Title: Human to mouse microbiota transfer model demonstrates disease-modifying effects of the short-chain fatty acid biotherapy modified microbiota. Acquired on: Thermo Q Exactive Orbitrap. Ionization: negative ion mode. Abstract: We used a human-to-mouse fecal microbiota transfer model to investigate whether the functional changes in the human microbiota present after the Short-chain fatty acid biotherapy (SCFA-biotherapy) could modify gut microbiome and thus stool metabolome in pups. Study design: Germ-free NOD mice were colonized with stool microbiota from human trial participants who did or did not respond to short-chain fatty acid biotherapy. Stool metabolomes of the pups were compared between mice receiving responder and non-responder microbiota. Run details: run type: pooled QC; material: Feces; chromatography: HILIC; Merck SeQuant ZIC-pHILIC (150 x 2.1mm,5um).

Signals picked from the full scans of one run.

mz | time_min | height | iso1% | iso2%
130.957 | 27.14 | 8.1e4 | - | -
135.020 | 27.14 | 7.8e4 | - | -
233.924 | 27.14 | 7.7e4 | - | -
117.030 | 27.14 | 7.1e4 | - | -
260.913 | 27.14 | 6.9e4 | - | -
133.087 | 27.14 | 6.3e4 | - | -
234.921 | 27.14 | 6.1e4 | - | -
171.041 | 27.14 | 6.0e4 | - | -
192.115 | 27.14 | 5.8e4 | - | -
176.035 | 27.14 | 5.6e4 | - | -
104.035 | 27.14 | 5.5e4 | - | -
154.026 | 27.14 | 5.4e4 | - | -
121.944 | 27.14 | 5.2e4 | - | -
214.914 | 27.14 | 4.8e4 | - | -
153.042 | 27.14 | 4.5e4 | - | -
171.139 | 27.15 | 3.3e5 | - | -
257.918 | 27.15 | 3.1e5 | - | -
209.949 | 27.15 | 2.6e5 | - | -
330.861 | 27.15 | 2.6e5 | - | -
236.952 | 27.15 | 2.5e5 | - | -
332.859 | 27.15 | 2.4e5 | - | -
173.957 | 27.15 | 2.2e5 | - | -
127.978 | 27.15 | 1.8e5 | - | -
162.902 | 27.15 | 1.7e5 | - | -
112.040 | 27.15 | 1.7e5 | - | -
110.025 | 27.15 | 1.7e5 | - | -
174.954 | 27.15 | 1.6e5 | - | -
412.873 | 27.15 | 1.6e5 | - | -
126.031 | 27.15 | 1.4e5 | - | -
170.997 | 27.15 | 1.4e5 | - | -
155.046 | 27.15 | 1.4e5 | - | -
143.035 | 27.15 | 1.4e5 | - | -
160.040 | 27.15 | 1.4e5 | - | -
292.891 | 27.15 | 1.4e5 | - | -
100.040 | 27.15 | 1.3e5 | - | -
168.041 | 27.15 | 1.3e5 | - | -
86.024 | 27.15 | 1.2e5 | - | -
377.137 | 27.15 | 1.1e5 | - | -
199.047 | 27.15 | 1.1e5 | - | -
165.067 | 27.15 | 1.0e5 | - | -
138.056 | 27.15 | 1.0e5 | - | -
185.154 | 27.15 | 1.0e5 | - | -
162.839 | 27.15 | 9.6e4 | - | -
123.988 | 27.15 | 9.5e4 | - | -
176.929 | 27.15 | 9.2e4 | - | -
94.030 | 27.15 | 8.6e4 | - | -
124.015 | 27.15 | 8.6e4 | - | -
141.067 | 27.15 | 8.4e4 | - | -
118.051 | 27.15 | 8.3e4 | - | -
271.061 | 27.15 | 8.2e4 | - | -
338.892 | 27.15 | 7.6e4 | - | -
144.066 | 27.15 | 6.3e4 | - | -
97.004 | 27.15 | 6.3e4 | - | -
234.932 | 27.15 | 6.3e4 | - | -
253.883 | 27.15 | 6.2e4 | - | -
188.031 | 27.15 | 5.8e4 | - | -
188.965 | 27.15 | 5.8e4 | - | -
211.931 | 27.15 | 5.7e4 | - | -
159.030 | 27.15 | 5.1e4 | - | -
330.920 | 27.15 | 4.9e4 | - | -
183.077 | 27.15 | 4.8e4 | - | -
132.066 | 27.15 | 4.5e4 | - | -
207.052 | 27.15 | 4.5e4 | - | -
134.973 | 27.17 | 3.4e5 | - | -
101.024 | 27.17 | 2.6e5 | - | -
115.040 | 27.17 | 2.4e5 | - | -
194.939 | 27.17 | 2.0e5 | - | -
129.055 | 27.17 | 1.8e5 | - | -
127.948 | 27.17 | 1.6e5 | - | -
151.040 | 27.17 | 1.4e5 | - | -
140.986 | 27.17 | 1.4e5 | - | -
155.997 | 27.17 | 1.4e5 | - | -
164.900 | 27.17 | 1.4e5 | - | -
122.025 | 27.17 | 1.3e5 | - | -
142.051 | 27.17 | 1.2e5 | - | -
275.935 | 27.17 | 1.2e5 | - | -
125.024 | 27.17 | 1.2e5 | - | -
255.881 | 27.17 | 1.2e5 | - | -
310.901 | 27.17 | 1.1e5 | - | -
155.947 | 27.17 | 9.5e4 | - | -
138.970 | 27.17 | 9.3e4 | - | -
406.901 | 27.17 | 7.5e4 | - | -
215.781 | 27.17 | 7.3e4 | - | -
164.035 | 27.17 | 7.2e4 | - | -
178.815 | 27.17 | 7.2e4 | - | -
140.035 | 27.17 | 7.1e4 | - | -
117.092 | 27.17 | 6.7e4 | - | -
129.019 | 27.17 | 6.6e4 | - | -
111.009 | 27.17 | 6.6e4 | - | -
153.067 | 27.17 | 6.5e4 | - | -
144.045 | 27.17 | 6.1e4 | - | -
187.861 | 27.17 | 6.0e4 | - | -
162.056 | 27.17 | 5.8e4 | - | -
158.046 | 27.17 | 5.7e4 | - | -
328.154 | 27.17 | 4.8e4 | - | -
97.040 | 27.18 | 3.9e5 | - | -
140.046 | 27.18 | 3.3e5 | - | -
137.035 | 27.18 | 3.1e5 | - | -
127.051 | 27.18 | 2.9e5 | - | -
138.031 | 27.18 | 2.7e5 | - | -
